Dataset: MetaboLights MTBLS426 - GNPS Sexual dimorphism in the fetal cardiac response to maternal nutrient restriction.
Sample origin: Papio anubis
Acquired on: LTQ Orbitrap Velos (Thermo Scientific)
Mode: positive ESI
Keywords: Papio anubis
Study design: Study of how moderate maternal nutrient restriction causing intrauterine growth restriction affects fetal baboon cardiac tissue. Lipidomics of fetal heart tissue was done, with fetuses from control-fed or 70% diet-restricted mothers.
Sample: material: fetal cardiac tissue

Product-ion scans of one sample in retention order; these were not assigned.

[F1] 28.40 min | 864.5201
• 846.654 ... 100
• 533.589 ... 57
• 723.653 ... 43
• 656.585 ... 34
• 341.406 ... 30
• 571.584 ... 29
• 704.650 ... 26
• 674.567 ... 24
• 545.555 ... 21
• 577.418 ... 19
• 694.557 ... 15
• 668.548 ... 15
• 679.675 ... 14
• 563.630 ... 13
• 686.550 ... 12
• 439.503 ... 11
• 805.733 ... 11
• 804.841 ... 11
• 580.495 ... 11
• 669.861 ... 10
• 828.865 ... 10
• 777.616 ... 9
• 421.406 ... 8
• 814.836 ... 8
• 832.713 ... 8
• 464.479 ... 8
• 700.605 ... 7
• 675.517 ... 7
• 838.142 ... 7
• 559.596 ... 6
• 703.769 ... 6
• 646.555 ... 6
• 502.328 ... 6
• 578.471 ... 5
• 657.728 ... 5
• 682.584 ... 5

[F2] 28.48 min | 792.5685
• 774.663 ... 100
• 756.681 ... 28
• 651.639 ... 19
• 607.670 ... 13
• 183.962 ... 13
• 733.574 ... 4

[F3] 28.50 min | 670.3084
• 653.511 ... 100
• 652.687 ... 59
• 529.411 ... 34
• 184.009 ... 32
• 611.292 ... 25
• 614.560 ... 22
• 651.664 ... 21
• 610.177 ... 20
• 625.565 ... 19
• 627.109 ... 18
• 619.105 ... 17
• 392.382 ... 14
• 635.472 ... 14
• 612.309 ... 12
• 394.345 ... 11
• 362.358 ... 10
• 244.293 ... 10
• 644.554 ... 10
• 643.225 ... 9
• 404.342 ... 9
• 547.455 ... 9
• 390.379 ... 9
• 468.469 ... 9
• 549.963 ... 9
• 452.445 ... 8
• 615.180 ... 8
• 436.380 ... 8
• 572.716 ... 7
• 509.274 ... 6
• 239.102 ... 6
• 413.255 ... 6
• 585.302 ... 6
• 647.867 ... 6
• 544.465 ... 6
• 226.114 ... 6
• 661.547 ... 5

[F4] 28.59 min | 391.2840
• 148.945 ... 100
• 279.094 ... 96
• 167.037 ... 32
• 113.046 ... 26
• 373.396 ... 16
• 70.976 ... 13
• 261.100 ... 11
• 374.269 ... 6

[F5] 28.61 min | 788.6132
• 183.998 ... 100
• 770.617 ... 95
• 603.724 ... 36
• 647.667 ... 16
• 729.591 ... 16
• 771.714 ... 11
• 752.563 ... 7
• 730.724 ... 5
• 728.824 ... 5
• 364.341 ... 4

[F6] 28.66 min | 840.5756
• 822.683 ... 100
• 655.664 ... 47
• 781.640 ... 28
• 184.023 ... 16
• 804.741 ... 15
• 780.661 ... 7
• 574.558 ... 7
• 840.587 ... 6
• 699.681 ... 5
• 600.477 ... 4
• 782.693 ... 4

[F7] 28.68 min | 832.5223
• 814.675 ... 100
• 796.686 ... 31
• 573.513 ... 16
• 691.726 ... 14
• 673.586 ... 14
• 773.707 ... 14
• 655.657 ... 13
• 184.020 ... 12
• 341.377 ... 10
• 798.741 ... 9
• 464.414 ... 8
• 647.783 ... 7
• 778.805 ... 6
• 714.644 ... 5
• 696.561 ... 5
• 744.650 ... 5
• 591.685 ... 5
• 745.721 ... 4

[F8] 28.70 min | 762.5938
• 184.113 ... 100
• 744.675 ... 22
• 577.671 ... 21
• 185.049 ... 19
• 621.608 ... 13
• 186.087 ... 11
• 745.630 ... 8
• 719.303 ... 8
• 404.491 ... 6
• 402.290 ... 5
• 702.578 ... 5
• 701.804 ... 4

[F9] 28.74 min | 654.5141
• 638.616 ... 100
• 312.359 ... 34
• 311.345 ... 23
• 637.764 ... 8

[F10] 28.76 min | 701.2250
• 645.299 ... 100
• 377.087 ... 17
• 589.283 ... 15
• 433.172 ... 14
• 683.648 ... 5

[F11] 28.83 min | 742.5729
• 183.982 ... 100
• 601.610 ... 27
• 724.672 ... 18
• 683.671 ... 16
• 725.552 ... 11
• 697.480 ... 9
• 480.424 ... 7
• 627.541 ... 5
• 707.469 ... 5
• 502.374 ... 5
• 702.865 ... 5
• 720.512 ... 4
• 682.604 ... 4
• 692.615 ... 4
• 699.489 ... 4

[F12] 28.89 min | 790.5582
• 772.697 ... 100
• 605.677 ... 27
• 184.036 ... 17
• 754.686 ... 6

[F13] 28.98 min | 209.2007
• 191.121 ... 100
• 149.015 ... 36
• 167.113 ... 33
• 167.960 ... 24
• 185.923 ... 13
• 121.030 ... 9
• 113.081 ... 6
• 137.132 ... 6
• 192.160 ... 6
• 98.991 ... 5

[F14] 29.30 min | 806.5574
• 788.630 ... 100
• 183.979 ... 97
• 772.649 ... 86
• 706.497 ... 54
• 747.583 ... 41
• 688.575 ... 26
• 771.616 ... 24
• 665.612 ... 15
• 623.509 ... 15
• 718.549 ... 14
• 621.688 ... 13
• 650.618 ... 11
• 770.654 ... 10
• 746.718 ... 10
• 756.639 ... 9
• 774.734 ... 8
• 606.009 ... 5
• 676.555 ... 5
• 648.387 ... 5
• 745.761 ... 4
• 534.373 ... 4

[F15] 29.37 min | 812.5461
• 753.585 ... 100
• 794.629 ... 68
• 627.617 ... 33
• 184.009 ... 29
• 629.401 ... 13
• 754.610 ... 12
• 671.560 ... 11
• 776.689 ... 6
• 795.548 ... 6
• 725.667 ... 6
• 653.606 ... 5
• 752.516 ... 5

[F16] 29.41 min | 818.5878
• 800.643 ... 100
• 633.634 ... 20
• 782.676 ... 18
• 183.969 ... 9
• 677.669 ... 8
• 759.644 ... 6

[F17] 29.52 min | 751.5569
• 481.421 ... 100
• 733.692 ... 52
• 184.039 ... 21
• 463.428 ... 10
• 467.500 ... 7

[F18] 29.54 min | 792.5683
• 774.710 ... 100
• 651.649 ... 19
• 184.019 ... 12
• 756.654 ... 12
• 607.672 ... 10

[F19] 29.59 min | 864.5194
• 184.073 ... 100
• 341.304 ... 45
• 563.394 ... 25
• 395.315 ... 22
• 439.342 ... 13
• 533.384 ... 12
• 545.380 ... 12
• 681.501 ... 10
• 163.075 ... 10
• 571.397 ... 10
• 577.411 ... 7
• 187.074 ... 5
• 374.976 ... 5
• 203.108 ... 5
• 121.065 ... 4
• 267.267 ... 4
• 707.847 ... 4

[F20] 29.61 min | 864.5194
• 846.608 ... 100
• 533.438 ... 60
• 563.606 ... 39
• 571.426 ... 36
• 805.625 ... 35
• 577.464 ... 35
• 723.505 ... 34
• 341.267 ... 31
• 656.512 ... 27
• 804.698 ... 25
• 439.359 ... 21
• 682.371 ... 20
• 668.564 ... 20
• 704.554 ... 19
• 686.622 ... 17
• 679.722 ... 15
• 694.552 ... 12
• 705.675 ... 12
• 674.526 ... 12
• 782.656 ... 9
• 453.546 ... 9
• 828.679 ... 9
• 580.490 ... 9
• 534.421 ... 9
• 803.650 ... 9
• 712.471 ... 8
• 646.507 ... 8
• 184.022 ... 8
• 761.696 ... 7
• 392.391 ... 7
• 507.452 ... 7
• 545.576 ... 7
• 602.382 ... 6
• 515.144 ... 6
• 724.603 ... 6
• 491.543 ... 6

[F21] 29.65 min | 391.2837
• 279.130 ... 100
• 148.926 ... 86
• 113.021 ... 26
• 166.953 ... 15
• 373.404 ... 12
• 261.195 ... 12

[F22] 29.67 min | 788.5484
• 183.949 ... 100
• 770.601 ... 91
• 603.683 ... 38
• 729.628 ... 10
• 647.621 ... 6
• 771.362 ... 4

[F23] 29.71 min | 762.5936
• 184.074 ... 100
• 577.766 ... 40
• 621.662 ... 33
• 744.649 ... 21
• 185.055 ... 20
• 186.134 ... 13
• 703.631 ... 8
• 732.357 ... 7
• 726.913 ... 6
• 718.908 ... 6
• 399.448 ... 5
• 497.396 ... 5
• 745.591 ... 5
• 639.721 ... 5
• 741.612 ... 4
• 719.696 ... 4
• 385.365 ... 4
• 265.203 ... 4

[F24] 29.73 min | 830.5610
• 812.643 ... 100
• 184.022 ... 28
• 794.640 ... 18
• 689.638 ... 16
• 771.674 ... 15
• 496.489 ... 7
• 650.590 ... 7
• 645.740 ... 5
• 780.653 ... 5
• 798.783 ... 5
• 712.665 ... 5
• 558.489 ... 4
• 548.477 ... 4
• 574.551 ... 4
• 671.707 ... 4

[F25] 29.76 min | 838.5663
• 779.570 ... 100
• 820.609 ... 93
• 653.661 ... 39
• 697.663 ... 23
• 184.016 ... 14
• 655.582 ... 14
• 802.710 ... 10
• 679.586 ... 7
• 795.538 ... 5
• 775.543 ... 5
• 652.757 ... 5

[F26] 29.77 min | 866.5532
• 184.073 ... 100
• 866.558 ... 66
• 216.122 ... 27
• 102.091 ... 16
• 341.302 ... 11
• 618.402 ... 9
• 716.458 ... 9
• 207.998 ... 8
• 760.009 ... 7
• 123.117 ... 7
• 499.300 ... 7
• 109.102 ... 7
• 715.960 ... 6
• 418.864 ... 6
• 759.469 ... 6
• 302.189 ... 6
• 668.464 ... 5
• 446.331 ... 5
• 441.340 ... 5
• 598.703 ... 5
• 129.933 ... 5
• 117.951 ... 5
• 407.460 ... 5
• 631.427 ... 4
• 844.632 ... 4
• 599.614 ... 4
• 254.970 ... 4
• 349.058 ... 4

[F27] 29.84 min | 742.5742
• 184.064 ... 100
• 601.574 ... 35
• 724.566 ... 17
• 502.492 ... 12
• 683.642 ... 9
• 684.749 ... 5
• 725.611 ... 4
• 699.567 ... 4

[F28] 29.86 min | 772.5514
• 754.684 ... 100
• 184.054 ... 66
• 714.700 ... 12
• 631.756 ... 12
• 532.448 ... 11
• 364.334 ... 8
• 736.698 ... 6
• 713.565 ... 4

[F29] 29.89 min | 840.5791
• 822.676 ... 100
• 655.792 ... 62
• 781.732 ... 52
• 699.668 ... 21
• 804.760 ... 19
• 780.878 ... 16
• 657.700 ... 9
• 184.060 ... 9
• 782.682 ... 8
• 797.596 ... 7
• 740.792 ... 6
• 779.706 ... 5
• 779.077 ... 5
• 574.494 ... 5
• 502.514 ... 5
• 681.808 ... 5
• 654.790 ... 5
• 700.721 ... 4
• 808.657 ... 4

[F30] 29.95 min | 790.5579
• 772.728 ... 100
• 690.661 ... 20
• 184.026 ... 17
• 605.696 ... 17
• 650.672 ... 9
